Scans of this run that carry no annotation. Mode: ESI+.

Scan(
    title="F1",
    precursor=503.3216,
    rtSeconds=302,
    msms=[(130.0667,60),(175.1347,49),(269.1393,49),(363.2585,38),(366.1678,41),(386.2032,54),(395.1628,41),(431.1931,41),(470.1574,41),(503.3222,999)]
)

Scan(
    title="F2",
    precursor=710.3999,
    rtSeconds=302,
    msms=[(133.0933,102),(147.1144,137),(163.0610,117),(253.1402,192),(259.2058,455),(260.2136,145),(351.2564,999),(352.2602,363),(513.3063,90),(514.3211,147)]
)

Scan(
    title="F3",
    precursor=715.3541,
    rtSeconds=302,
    msms=[(133.1026,53),(151.0716,49),(165.0772,48),(269.1045,52),(290.1552,48),(352.2516,101),(379.2201,53),(535.2011,68),(553.2800,51),(715.3525,999)]
)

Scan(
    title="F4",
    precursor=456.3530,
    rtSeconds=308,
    msms=[(117.0877,999),(135.0994,131),(175.1309,152),(233.1853,190),(259.0474,143),(291.2216,177),(433.7754,135),(439.3374,443),(454.2887,139),(456.3545,616)]
)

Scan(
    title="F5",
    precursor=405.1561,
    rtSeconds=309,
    msms=[(183.0275,123),(211.0239,199),(215.1223,65),(226.0475,137),(241.0694,833),(242.0750,105),(373.0930,173),(387.1151,57),(403.1405,559),(405.1574,999)]
)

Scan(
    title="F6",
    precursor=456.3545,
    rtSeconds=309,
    msms=[(117.0883,999),(175.1336,196),(231.1711,75),(233.1916,86),(238.0302,77),(417.2411,94),(419.2822,86),(439.3276,340),(454.2844,130),(456.3503,327)]
)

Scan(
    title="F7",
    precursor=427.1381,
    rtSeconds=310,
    msms=[(149.0556,93),(200.0531,102),(263.0523,128),(269.2316,96),(384.8565,147),(397.0893,156),(408.3005,102),(410.0948,131),(425.2491,147),(427.1433,999)]
)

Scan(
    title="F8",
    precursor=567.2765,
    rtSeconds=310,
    msms=[(80.0503,73),(217.1589,60),(236.0130,77),(239.1466,64),(247.2076,71),(321.1163,75),(380.1687,71),(481.7184,71),(565.3005,113),(567.2752,999)]
)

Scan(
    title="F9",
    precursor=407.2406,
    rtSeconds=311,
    msms=[(165.0087,34),(183.0279,114),(208.0443,39),(211.0253,107),(226.0489,59),(241.0697,382),(243.0783,51),(379.7372,37),(405.1552,293),(407.2411,999)]
)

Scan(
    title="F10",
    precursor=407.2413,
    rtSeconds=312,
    msms=[(151.0793,53),(241.0759,87),(242.0729,52),(265.0969,45),(266.0565,44),(281.1672,56),(405.1664,89),(405.2278,44),(405.2646,61),(407.2414,999)]
)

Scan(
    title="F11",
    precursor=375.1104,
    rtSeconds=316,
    msms=[(197.0083,57),(317.0698,59),(327.0508,134),(330.0387,64),(345.0630,310),(346.0695,121),(360.0906,72),(373.1265,65),(373.2582,512),(375.1113,999)]
)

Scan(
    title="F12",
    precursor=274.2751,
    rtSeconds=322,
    msms=[(150.0168,65),(163.0387,74),(212.0283,65),(226.0284,72),(234.0421,214),(235.0340,86),(237.0538,74),(250.0587,154),(256.2612,65),(274.2776,999)]
)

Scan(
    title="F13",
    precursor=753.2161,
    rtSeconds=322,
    msms=[(113.0457,40),(145.0475,37),(198.1200,40),(335.0524,47),(350.0767,51),(350.1031,42),(365.1016,999),(366.1090,306),(407.2456,37),(411.1058,133)]
)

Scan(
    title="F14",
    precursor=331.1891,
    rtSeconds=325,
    msms=[(123.0736,72),(149.0602,79),(149.0895,66),(167.0283,69),(179.0228,72),(188.9756,94),(217.0392,97),(245.1853,69),(276.2083,69),(331.1919,999)]
)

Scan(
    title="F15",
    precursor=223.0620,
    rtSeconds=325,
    msms=[(130.9901,320),(139.0998,377),(180.9418,264),(182.9932,490),(198.9807,547),(207.0299,377),(223.0635,999)]
)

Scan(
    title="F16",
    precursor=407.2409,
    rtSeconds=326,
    msms=[(159.0006,83),(195.1329,76),(229.0375,87),(277.1325,79),(329.1591,109),(360.0876,70),(374.1072,81),(381.1784,83),(389.1933,85),(407.2455,999)]
)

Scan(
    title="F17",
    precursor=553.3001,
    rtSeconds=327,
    msms=[(331.0991,44),(404.1961,42),(415.1904,52),(419.6539,67),(435.8124,54),(470.9910,44),(483.2216,63),(501.5791,49),(551.2842,194),(553.2960,999)]
)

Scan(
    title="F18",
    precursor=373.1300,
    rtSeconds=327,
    msms=[(161.0266,146),(167.0596,171),(169.1095,146),(250.9764,183),(286.0613,146),(310.0709,158),(337.2327,171),(371.1711,177),(371.2448,871),(373.1273,999)]
)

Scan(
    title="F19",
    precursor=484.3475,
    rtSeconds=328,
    msms=[(101.0557,999),(102.0571,113),(122.0549,125),(175.1248,117),(177.1089,113),(233.1739,105),(261.0988,125),(467.3195,234),(468.3159,167),(470.2180,113)]
)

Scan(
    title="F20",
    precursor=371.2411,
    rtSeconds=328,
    msms=[(99.9841,45),(147.0308,43),(153.0182,52),(155.0694,47),(164.0846,68),(194.0840,54),(266.9761,43),(343.0775,113),(369.2244,72),(371.2400,999)]
)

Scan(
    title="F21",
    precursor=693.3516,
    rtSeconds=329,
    msms=[(175.1347,52),(328.0952,54),(357.1036,70),(373.1298,186),(433.1839,57),(465.2155,94),(469.2137,63),(602.6658,54),(691.1608,56),(693.3466,999)]
)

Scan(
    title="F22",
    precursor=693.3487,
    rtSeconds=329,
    msms=[(285.1030,76),(343.1272,55),(351.1815,62),(374.1210,58),(437.6734,60),(440.2809,56),(465.2054,72),(519.1703,56),(690.4969,67),(693.3485,999)]
)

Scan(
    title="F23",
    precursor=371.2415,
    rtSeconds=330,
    msms=[(101.0635,61),(153.0490,56),(182.0149,56),(191.0679,58),(233.1313,70),(239.1136,76),(268.0821,61),(356.2150,61),(369.1549,70),(371.2422,999)]
)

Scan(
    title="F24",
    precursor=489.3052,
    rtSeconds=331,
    msms=[(131.0490,126),(323.0875,126),(433.1782,147),(441.7174,109),(471.1785,102),(471.3206,172),(487.2235,102),(487.2711,102),(487.7194,105),(489.3033,999)]
)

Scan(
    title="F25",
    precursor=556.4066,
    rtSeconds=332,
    msms=[(117.0884,706),(175.1318,625),(176.1358,120),(233.1764,451),(267.1727,123),(291.2194,262),(517.1909,147),(535.1122,154),(553.2952,131),(556.3990,999)]
)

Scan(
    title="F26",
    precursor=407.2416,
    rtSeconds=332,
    msms=[(87.0691,125),(121.1002,284),(127.9093,125),(153.0303,142),(230.9500,113),(272.9853,130),(304.1178,130),(405.2003,117),(405.2266,134),(407.2410,999)]
)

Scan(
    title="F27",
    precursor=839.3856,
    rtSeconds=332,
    msms=[(351.1169,138),(405.2323,132),(407.2419,999),(408.2461,418),(409.2551,262),(411.1060,118),(425.0854,193),(440.1065,112),(455.1326,699),(456.1387,245)]
)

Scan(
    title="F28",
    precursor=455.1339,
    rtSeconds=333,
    msms=[(161.1292,42),(183.0768,39),(259.1131,44),(377.0069,41),(382.0705,45),(425.0827,244),(426.0921,69),(429.9625,54),(440.1128,121),(455.1360,999)]
)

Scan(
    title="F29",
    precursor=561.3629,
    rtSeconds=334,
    msms=[(133.0829,20),(185.9475,23),(221.0681,30),(253.1052,19),(434.8710,25),(507.1114,20),(517.2112,24),(536.2117,20),(559.3782,27),(561.3603,999)]
)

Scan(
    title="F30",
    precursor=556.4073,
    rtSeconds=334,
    msms=[(115.0693,491),(117.0900,999),(159.1359,300),(175.1312,791),(196.0913,408),(231.1560,350),(233.1809,566),(233.2235,308),(291.2131,324),(521.3554,333)]
)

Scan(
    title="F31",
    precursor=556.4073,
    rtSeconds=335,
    msms=[(115.0690,291),(117.0851,451),(175.1326,395),(315.1486,278),(355.0294,298),(452.1039,236),(517.1109,243),(518.2036,402),(539.3925,312),(556.4103,999)]
)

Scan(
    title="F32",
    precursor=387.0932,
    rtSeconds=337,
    msms=[(227.0501,530),(230.0706,347),(329.0736,438),(331.0791,500),(356.0873,999),(359.0774,438),(367.2090,326),(373.1060,387),(380.0852,326),(387.0910,805)]
)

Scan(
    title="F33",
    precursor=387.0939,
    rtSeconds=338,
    msms=[(327.0975,417),(328.0882,483),(344.0884,538),(356.0894,999),(357.0865,384),(359.0857,483),(359.1107,571),(372.0733,571),(373.0923,758),(374.1087,724)]
)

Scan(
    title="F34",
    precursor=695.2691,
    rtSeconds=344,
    msms=[(323.1095,115),(323.1473,718),(324.1517,456),(325.2013,792),(326.1805,217),(326.2060,179),(365.0686,313),(395.1134,999),(396.1209,204),(509.2386,124)]
)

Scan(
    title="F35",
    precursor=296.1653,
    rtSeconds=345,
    msms=[(103.0518,106),(131.0465,999),(132.0483,109),(135.0800,667),(136.0815,80),(159.1147,72),(163.0748,70),(166.1272,91),(167.1222,100),(296.1669,986)]
)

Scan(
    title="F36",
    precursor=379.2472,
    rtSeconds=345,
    msms=[(95.0016,71),(149.0979,88),(171.0218,57),(200.1562,59),(232.1228,59),(271.1786,64),(279.9187,59),(321.1761,59),(377.2386,133),(379.2492,999)]
)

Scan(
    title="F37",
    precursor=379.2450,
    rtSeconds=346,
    msms=[(205.1560,74),(219.0273,74),(232.1797,68),(245.1473,71),(321.1723,71),(340.1125,87),(342.0601,91),(360.8573,68),(362.1404,103),(379.2477,999)]
)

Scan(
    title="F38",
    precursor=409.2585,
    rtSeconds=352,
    msms=[(117.0832,55),(118.0916,62),(196.0900,74),(207.0585,72),(276.0894,55),(304.9745,60),(347.0395,85),(389.2180,106),(397.6936,78),(409.2574,999)]
)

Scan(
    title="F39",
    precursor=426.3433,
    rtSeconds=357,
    msms=[(117.0873,932),(175.1310,274),(176.1350,130),(233.1698,200),(301.0717,207),(329.0713,326),(330.0735,999),(331.0801,174),(409.3220,426),(426.3456,233)]
)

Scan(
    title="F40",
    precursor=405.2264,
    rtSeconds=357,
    msms=[(205.1282,36),(307.1457,39),(332.0616,40),(368.0746,34),(372.0546,34),(373.1020,52),(375.0717,74),(381.7287,39),(403.1228,47),(405.2249,999)]
)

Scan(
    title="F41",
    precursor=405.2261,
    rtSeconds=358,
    msms=[(117.0780,21),(131.0510,25),(276.0685,23),(329.0607,22),(347.0789,54),(357.0609,48),(375.0736,53),(397.1894,25),(403.1368,46),(405.2252,999)]
)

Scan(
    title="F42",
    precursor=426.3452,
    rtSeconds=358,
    msms=[(117.0887,474),(175.1350,309),(233.1723,202),(298.0393,104),(301.0695,309),(329.0725,614),(330.0722,559),(351.2808,137),(409.3167,999),(426.3446,217)]
)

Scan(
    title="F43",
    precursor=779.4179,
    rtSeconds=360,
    msms=[(150.0782,63),(241.0667,65),(265.2057,65),(274.1927,65),(410.1777,61),(474.1412,61),(548.7913,57),(551.2875,96),(777.4219,106),(779.4156,999)]
)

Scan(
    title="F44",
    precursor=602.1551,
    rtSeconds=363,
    msms=[(175.1239,80),(313.0417,73),(341.0778,71),(351.1996,80),(359.0797,300),(360.0804,141),(389.1249,999),(390.1280,107),(417.7626,68),(481.1043,275)]
)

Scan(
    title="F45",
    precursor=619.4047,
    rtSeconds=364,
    msms=[(155.1059,31),(175.1298,51),(371.0490,32),(454.2480,47),(574.1538,36),(603.4152,42),(604.6686,32),(616.4584,45),(617.3779,51),(619.4037,999)]
)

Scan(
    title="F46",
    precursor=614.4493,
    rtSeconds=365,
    msms=[(117.0913,143),(118.0911,123),(175.1279,156),(277.0620,103),(349.2611,96),(420.2166,93),(465.1000,110),(481.1045,103),(575.5266,110),(614.4476,999)]
)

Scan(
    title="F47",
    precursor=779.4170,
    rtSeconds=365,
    msms=[(193.1173,52),(287.1421,55),(469.2119,151),(470.2080,109),(516.2272,54),(551.2567,54),(693.7302,54),(773.1630,59),(777.4041,196),(779.4207,999)]
)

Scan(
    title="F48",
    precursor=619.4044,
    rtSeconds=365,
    msms=[(111.0766,27),(115.0720,37),(158.9730,27),(236.1318,29),(293.2368,30),(410.3107,32),(521.1365,29),(603.4020,26),(616.4587,57),(619.4055,999)]
)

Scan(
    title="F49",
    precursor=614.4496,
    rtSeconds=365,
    msms=[(99.0797,139),(115.0715,358),(117.0895,358),(135.0970,125),(175.1334,432),(233.1730,135),(437.6873,200),(523.2346,149),(572.1989,139),(614.4526,999)]
)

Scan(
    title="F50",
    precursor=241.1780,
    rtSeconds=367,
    msms=[(81.0269,999),(81.0668,82),(99.0389,75),(110.0777,77),(129.0716,77),(139.0696,117),(142.0576,184),(153.0868,284),(213.1093,70),(235.9855,67)]
)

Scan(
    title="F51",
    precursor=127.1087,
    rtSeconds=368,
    msms=[(85.0596,52),(93.0632,142),(95.0812,515),(97.0973,43),(111.1121,62),(127.1098,999)]
)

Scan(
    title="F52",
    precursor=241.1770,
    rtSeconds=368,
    msms=[(81.0271,999),(110.1022,80),(126.9702,77),(139.0689,107),(142.0572,162),(153.0854,302),(168.1116,110),(184.1338,80),(226.0277,71),(241.1786,74)]
)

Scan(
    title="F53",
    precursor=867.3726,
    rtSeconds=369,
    msms=[(288.9572,36),(365.1797,32),(437.2001,97),(453.0992,34),(453.1694,999),(454.1752,323),(455.1728,100),(456.1737,41),(558.1238,34),(806.1637,40)]
)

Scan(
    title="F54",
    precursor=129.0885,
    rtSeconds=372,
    msms=[(97.0613,275),(111.0381,92),(111.0793,223),(111.1194,58),(129.0883,999)]
)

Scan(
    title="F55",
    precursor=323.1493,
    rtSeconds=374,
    msms=[(151.0860,108),(178.0766,104),(195.1144,83),(277.1322,129),(278.9747,112),(305.2399,108),(323.1473,999)]
)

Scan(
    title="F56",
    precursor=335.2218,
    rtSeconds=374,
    msms=[(167.1432,81),(187.0271,74),(201.1260,91),(211.0082,105),(226.0696,133),(247.0933,140),(267.1074,91),(269.1790,88),(307.2389,88),(335.2224,999)]
)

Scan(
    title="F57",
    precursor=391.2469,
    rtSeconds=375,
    msms=[(269.1819,103),(288.1167,81),(313.0708,128),(331.0764,111),(359.0767,164),(370.2069,81),(373.0902,118),(374.0947,133),(389.1201,365),(391.2483,999)]
)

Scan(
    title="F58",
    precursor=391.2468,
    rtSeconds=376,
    msms=[(165.0548,18),(331.0855,25),(335.2297,15),(341.0821,16),(351.1898,16),(356.0935,33),(360.0785,46),(389.1244,187),(389.2169,18),(391.2464,999)]
)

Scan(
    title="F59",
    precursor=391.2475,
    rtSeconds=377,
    msms=[(134.0904,14),(187.0179,12),(202.9616,13),(256.2580,14),(316.0660,14),(359.0756,38),(360.0989,13),(374.2094,13),(389.1239,128),(391.2479,999)]
)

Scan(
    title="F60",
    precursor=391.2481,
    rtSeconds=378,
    msms=[(123.0337,29),(123.0804,26),(175.0719,36),(330.0704,29),(359.0844,46),(360.0757,47),(373.0972,34),(375.1327,26),(389.1258,254),(391.2451,999)]
)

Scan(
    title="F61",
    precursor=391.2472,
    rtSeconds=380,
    msms=[(257.0551,145),(276.0089,137),(291.0267,137),(316.0807,201),(331.0880,230),(359.0782,410),(373.0915,132),(374.0931,149),(389.1263,999),(391.2438,448)]
)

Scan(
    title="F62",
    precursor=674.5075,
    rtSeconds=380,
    msms=[(117.0863,518),(175.1326,392),(233.1702,275),(349.2709,95),(657.4822,299),(658.4854,234),(659.4886,78),(671.4313,75),(672.4297,78),(674.5107,999)]
)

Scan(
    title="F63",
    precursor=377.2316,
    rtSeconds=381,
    msms=[(134.9233,69),(191.1005,86),(214.0009,89),(251.0861,76),(267.1687,79),(312.0716,76),(347.9529,161),(375.1089,175),(375.2319,106),(377.2286,999)]
)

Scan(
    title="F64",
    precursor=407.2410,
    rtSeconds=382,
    msms=[(125.0489,100),(173.1224,119),(223.0625,81),(235.1050,97),(251.0774,93),(307.1545,81),(311.1402,106),(365.1434,103),(405.2290,970),(407.2425,999)]
)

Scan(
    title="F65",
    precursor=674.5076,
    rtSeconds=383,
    msms=[(117.0903,320),(175.1310,383),(233.1793,441),(251.1836,241),(291.2031,200),(516.2827,150),(657.4835,250),(658.4785,183),(671.3611,158),(674.5109,999)]
)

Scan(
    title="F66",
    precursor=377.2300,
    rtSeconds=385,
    msms=[(79.0507,78),(83.0474,70),(208.1291,70),(214.1577,58),(282.0890,70),(287.0775,73),(335.1766,58),(354.0818,68),(375.1128,159),(377.2341,999)]
)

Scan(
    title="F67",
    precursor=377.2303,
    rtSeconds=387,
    msms=[(199.0521,78),(243.2098,65),(272.9506,78),(288.0578,65),(295.7890,86),(318.1781,73),(329.0229,68),(341.2221,86),(375.1111,108),(377.2325,999)]
)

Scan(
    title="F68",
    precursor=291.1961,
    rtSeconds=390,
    msms=[(107.0591,55),(111.0401,74),(161.0911,47),(179.1063,50),(189.1105,102),(221.2617,60),(258.1987,52),(273.1897,138),(275.2014,133),(291.1981,999)]
)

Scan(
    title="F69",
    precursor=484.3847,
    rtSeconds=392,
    msms=[(101.0569,290),(101.0923,179),(117.0887,657),(175.1289,536),(176.1362,232),(233.1767,425),(453.2699,246),(467.3591,299),(468.3631,381),(484.3874,999)]
)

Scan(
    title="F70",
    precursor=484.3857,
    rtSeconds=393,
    msms=[(95.0804,132),(101.0910,456),(117.0885,436),(118.0899,252),(175.1332,731),(233.1718,136),(283.1027,136),(467.3574,516),(471.3366,192),(484.3842,999)]
)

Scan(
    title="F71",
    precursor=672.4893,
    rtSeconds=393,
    msms=[(115.0721,359),(117.0870,263),(350.1283,211),(472.2033,282),(515.2223,230),(552.1682,301),(587.1755,237),(669.4116,448),(670.4307,429),(672.4803,999)]
)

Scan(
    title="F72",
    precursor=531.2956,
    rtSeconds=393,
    msms=[(101.0897,106),(233.1854,178),(281.1638,121),(287.1717,121),(471.0634,106),(515.3653,132),(516.3536,227),(528.4258,129),(529.1642,140),(531.2923,999)]
)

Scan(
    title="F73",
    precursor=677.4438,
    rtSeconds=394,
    msms=[(115.0344,30),(175.1316,38),(234.1847,34),(238.1651,31),(285.8380,38),(349.2696,33),(629.4224,37),(651.9789,33),(674.4964,31),(677.4442,999)]
)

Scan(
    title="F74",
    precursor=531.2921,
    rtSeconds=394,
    msms=[(127.0728,78),(248.1385,75),(261.0362,96),(277.2192,75),(360.2134,75),(363.0367,125),(380.0883,75),(516.3665,72),(529.2911,110),(531.2935,999)]
)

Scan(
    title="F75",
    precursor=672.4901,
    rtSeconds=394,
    msms=[(117.0899,454),(175.1050,194),(175.1319,205),(233.1757,324),(236.1651,162),(461.1524,157),(466.8882,162),(669.4179,594),(670.4185,427),(672.4859,999)]
)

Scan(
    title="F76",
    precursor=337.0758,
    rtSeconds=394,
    msms=[(91.0492,33),(186.2349,47),(189.1247,37),(271.1669,28),(273.9868,27),(297.0829,47),(299.0637,54),(301.0556,28),(335.2258,64),(337.0758,999)]
)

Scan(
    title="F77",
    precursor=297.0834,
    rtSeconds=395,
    msms=[(207.0321,127),(209.0126,231),(225.0413,627),(226.0432,140),(265.0168,209),(266.9994,761),(281.0548,524),(283.0306,999),(284.0284,263),(297.0851,160)]
)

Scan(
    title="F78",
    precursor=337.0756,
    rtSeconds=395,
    msms=[(184.1336,29),(224.9850,26),(226.0510,53),(227.0543,44),(228.0392,47),(286.0223,31),(299.0595,54),(300.0625,26),(319.2175,27),(337.0768,999)]
)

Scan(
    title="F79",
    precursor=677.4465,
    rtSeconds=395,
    msms=[(133.0644,31),(165.0577,41),(173.0936,31),(291.2054,34),(362.2592,43),(440.1618,32),(442.0423,44),(592.3478,31),(675.4235,31),(677.4431,999)]
)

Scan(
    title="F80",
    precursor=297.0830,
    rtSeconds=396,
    msms=[(209.0093,133),(225.0423,515),(227.0213,115),(265.0203,142),(266.9988,636),(281.0505,250),(283.0315,999),(284.0249,171),(285.0247,121),(297.0814,106)]
)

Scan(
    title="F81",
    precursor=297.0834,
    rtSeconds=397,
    msms=[(223.0275,229),(225.0430,730),(227.0190,188),(229.0020,94),(248.9885,108),(265.0195,191),(267.0045,413),(283.0295,999),(284.0312,210),(297.0810,130)]
)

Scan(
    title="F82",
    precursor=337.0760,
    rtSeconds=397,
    msms=[(79.0522,40),(151.0362,29),(157.0983,29),(195.0332,28),(239.0281,30),(263.0063,31),(299.0629,36),(309.9507,46),(325.1372,34),(337.0763,999)]
)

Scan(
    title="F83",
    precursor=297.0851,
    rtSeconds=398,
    msms=[(179.0904,216),(225.0515,541),(265.0219,197),(266.0242,197),(267.0023,770),(281.0515,999),(283.0402,694),(283.1797,255),(284.0409,318),(297.0873,235)]
)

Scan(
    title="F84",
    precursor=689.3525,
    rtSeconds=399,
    msms=[(109.0976,45),(193.0558,53),(278.0767,53),(401.1702,47),(465.2071,152),(489.3834,52),(529.0643,55),(591.4825,43),(685.3962,62),(689.3510,999)]
)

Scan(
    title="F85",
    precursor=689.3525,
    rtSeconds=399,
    msms=[(147.1147,51),(163.0610,57),(177.1278,64),(299.2085,57),(311.0864,62),(337.8563,50),(345.1666,85),(465.2164,177),(489.3137,51),(689.3497,999)]
)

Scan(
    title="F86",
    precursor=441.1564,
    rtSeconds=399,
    msms=[(131.0027,154),(270.0583,131),(299.0618,121),(315.0869,171),(327.0726,181),(343.0819,999),(344.0924,795),(345.0988,319),(438.2021,211),(441.1501,382)]
)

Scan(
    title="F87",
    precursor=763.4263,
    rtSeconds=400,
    msms=[(169.1396,201),(353.0603,142),(375.1173,125),(383.1141,176),(439.2415,134),(535.2974,125),(627.3124,142),(743.2331,209),(761.2383,196),(763.4269,999)]
)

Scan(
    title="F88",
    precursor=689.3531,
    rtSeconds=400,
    msms=[(79.0470,70),(89.0556,91),(223.0419,110),(233.1907,68),(328.1576,94),(465.2066,172),(466.2140,159),(532.1375,68),(573.1223,86),(689.3519,999)]
)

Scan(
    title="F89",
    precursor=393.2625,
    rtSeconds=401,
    msms=[(133.0852,44),(154.1255,44),(237.0736,44),(271.2003,44),(330.9395,42),(333.8089,46),(372.0174,35),(372.1242,37),(381.3897,33),(393.2631,999)]
)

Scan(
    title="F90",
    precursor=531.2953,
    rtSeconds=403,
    msms=[(121.0578,46),(133.0815,54),(247.2049,51),(287.1532,46),(359.1923,52),(422.2017,75),(515.3654,111),(516.3690,60),(529.7693,92),(531.2939,999)]
)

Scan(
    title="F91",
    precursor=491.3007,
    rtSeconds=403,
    msms=[(222.0232,319),(241.0311,319),(243.0842,361),(267.1525,361),(282.1030,319),(338.1558,361),(471.3307,999),(488.3571,404),(489.3338,393),(491.3001,468)]
)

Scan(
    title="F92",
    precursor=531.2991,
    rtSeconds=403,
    msms=[(115.0465,136),(217.1455,152),(343.3758,105),(347.1847,128),(349.1137,113),(363.1525,117),(481.2181,105),(515.3607,416),(529.3331,144),(531.2979,999)]
)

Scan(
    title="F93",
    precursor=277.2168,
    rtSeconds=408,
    msms=[(79.0516,602),(80.0528,487),(93.0658,653),(121.0991,999),(135.1117,653),(149.1306,794),(165.0509,705),(207.1370,551),(221.1136,973),(235.1710,551)]
)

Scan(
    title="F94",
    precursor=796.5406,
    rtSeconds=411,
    msms=[(133.0842,117),(177.1116,189),(221.1275,124),(232.1057,185),(353.2268,140),(552.1981,124),(674.8968,117),(765.5014,121),(779.5229,132),(796.5388,999)]
)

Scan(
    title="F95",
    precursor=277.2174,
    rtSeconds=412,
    msms=[(93.0668,112),(107.0836,213),(119.0830,84),(133.0936,79),(135.1144,409),(147.1173,119),(149.1292,88),(177.1276,77),(264.0814,81),(277.2195,999)]
)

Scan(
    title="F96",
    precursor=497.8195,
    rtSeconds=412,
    msms=[(89.0548,999),(133.0833,923),(166.0910,339),(177.1145,495),(199.1239,344),(221.1408,523),(243.1526,410),(254.1464,448),(437.2307,278),(489.2997,400)]
)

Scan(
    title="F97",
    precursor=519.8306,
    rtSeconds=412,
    msms=[(89.0546,451),(133.0829,999),(177.1118,922),(210.1194,317),(221.1361,874),(232.1269,610),(243.1538,327),(254.1387,572),(481.2450,346),(517.3528,351)]
)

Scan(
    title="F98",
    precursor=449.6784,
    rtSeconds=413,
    msms=[(84.0389,373),(130.0482,788),(245.0613,160),(252.0928,348),(282.1037,125),(395.6817,130),(409.1501,132),(412.1569,179),(412.6507,118),(449.6734,999)]
)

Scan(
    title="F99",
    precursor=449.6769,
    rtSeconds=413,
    msms=[(76.0348,166),(84.0390,280),(130.0472,999),(177.0308,179),(252.1011,160),(412.1559,152),(412.6594,160),(419.6690,143),(441.1652,152),(449.6803,752)]
)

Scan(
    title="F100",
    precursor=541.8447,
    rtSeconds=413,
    msms=[(89.0549,506),(133.0856,999),(177.1117,904),(199.1231,412),(210.1159,648),(232.1306,500),(259.2092,466),(276.1643,452),(287.1747,385),(530.8592,486)]
)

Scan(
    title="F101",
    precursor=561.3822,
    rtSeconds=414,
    msms=[(133.0830,999),(177.1101,562),(188.1032,181),(243.1514,292),(259.2059,178),(348.2343,204),(552.8651,307),(553.3770,200),(555.3408,207),(555.8443,211)]
)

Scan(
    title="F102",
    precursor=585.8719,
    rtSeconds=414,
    msms=[(89.0535,922),(131.0704,547),(177.1154,566),(188.1043,999),(199.1247,845),(232.1270,807),(254.1416,663),(348.7176,538),(577.3651,643),(583.3602,538)]
)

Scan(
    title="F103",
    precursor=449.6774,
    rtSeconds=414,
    msms=[(76.0298,117),(84.0422,335),(130.0451,644),(177.0329,112),(243.0324,129),(274.1041,102),(293.2027,114),(412.1555,236),(441.1603,270),(449.6744,999)]
)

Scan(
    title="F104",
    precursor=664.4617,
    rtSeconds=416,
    msms=[(89.0551,199),(144.0750,183),(150.0658,144),(275.1854,137),(298.0896,137),(326.1353,125),(477.3346,121),(536.7502,203),(575.2180,172),(664.4685,999)]
)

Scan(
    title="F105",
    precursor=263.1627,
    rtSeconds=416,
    msms=[(107.0817,81),(148.9955,81),(175.0619,84),(179.9881,84),(240.9379,113),(263.1643,999)]
)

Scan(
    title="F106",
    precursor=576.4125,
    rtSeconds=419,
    msms=[(98.9674,122),(121.0630,202),(127.0421,126),(234.1536,143),(391.1557,126),(430.0016,156),(435.1331,152),(519.0308,139),(560.3943,135),(576.4159,999)]
)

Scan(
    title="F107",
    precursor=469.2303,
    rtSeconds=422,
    msms=[(207.1337,191),(299.1173,144),(322.1045,184),(323.1241,144),(351.1856,238),(359.2158,144),(436.2209,162),(460.2201,999),(460.7305,472),(469.2334,639)]
)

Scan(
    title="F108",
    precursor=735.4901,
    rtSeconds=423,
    msms=[(115.0716,51),(117.0862,40),(140.0663,55),(175.1285,52),(190.0234,41),(247.1102,43),(555.3582,44),(731.5441,44),(733.5603,68),(735.4894,999)]
)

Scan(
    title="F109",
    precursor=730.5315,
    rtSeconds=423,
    msms=[(117.0895,149),(175.1295,134),(227.1337,144),(266.0967,139),(295.0615,124),(492.3012,129),(519.2289,129),(559.1655,159),(713.5582,134),(730.5306,999)]
)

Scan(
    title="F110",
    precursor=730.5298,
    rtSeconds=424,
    msms=[(115.0771,254),(159.1179,315),(233.1715,377),(263.1625,246),(349.2366,392),(385.0168,254),(441.2377,269),(685.4129,246),(728.4104,261),(730.5308,999)]
)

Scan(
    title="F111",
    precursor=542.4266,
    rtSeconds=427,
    msms=[(89.0565,109),(99.0765,118),(117.0890,381),(175.1336,224),(177.1092,106),(233.1792,139),(234.1726,109),(289.1452,127),(539.3265,239),(542.4257,999)]
)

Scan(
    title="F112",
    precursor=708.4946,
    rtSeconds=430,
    msms=[(121.0996,93),(133.0824,109),(165.0903,118),(203.1357,115),(291.0894,104),(321.2499,154),(691.4114,98),(691.4619,152),(692.4773,118),(708.4864,999)]
)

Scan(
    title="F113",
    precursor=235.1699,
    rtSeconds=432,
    msms=[(149.0074,129),(179.1009,90),(192.9817,72),(197.0965,93),(206.1027,75),(207.1021,75),(212.0101,63),(219.1302,84),(222.1118,51),(235.1717,999)]
)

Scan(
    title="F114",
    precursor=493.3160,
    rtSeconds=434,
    msms=[(90.0608,108),(165.1277,111),(184.0730,97),(207.1339,104),(241.0753,101),(398.7109,104),(409.3731,101),(429.0974,122),(445.6604,101),(493.3152,999)]
)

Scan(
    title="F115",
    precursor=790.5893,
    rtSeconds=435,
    msms=[(117.0893,490),(175.1341,250),(238.9556,145),(308.1295,145),(499.1970,159),(525.1927,150),(528.1161,164),(555.6343,164),(773.5518,463),(790.5849,999)]
)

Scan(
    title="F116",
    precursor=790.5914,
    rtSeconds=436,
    msms=[(165.1016,315),(175.1327,254),(233.1780,386),(301.0916,182),(345.1783,215),(407.1833,292),(435.2713,397),(705.3499,182),(787.4089,193),(790.5864,999)]
)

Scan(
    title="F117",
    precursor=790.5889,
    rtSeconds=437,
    msms=[(117.0872,320),(175.1346,239),(233.1717,391),(300.9389,190),(341.0872,228),(349.2585,217),(407.1804,380),(436.2767,239),(773.5660,331),(790.5883,999)]
)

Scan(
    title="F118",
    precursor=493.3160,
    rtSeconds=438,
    msms=[(117.0735,128),(133.0895,145),(175.0935,99),(184.0745,145),(347.1943,95),(421.2163,99),(431.1681,128),(436.9967,92),(470.0114,115),(493.3131,999)]
)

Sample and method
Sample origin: Citrus sinensis
Instrument: maXis 4G
Extract: ethanol (100%)
Material: leaf
Data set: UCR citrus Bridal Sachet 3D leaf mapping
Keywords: citrus, orange, HLB, greening, leaf
Repository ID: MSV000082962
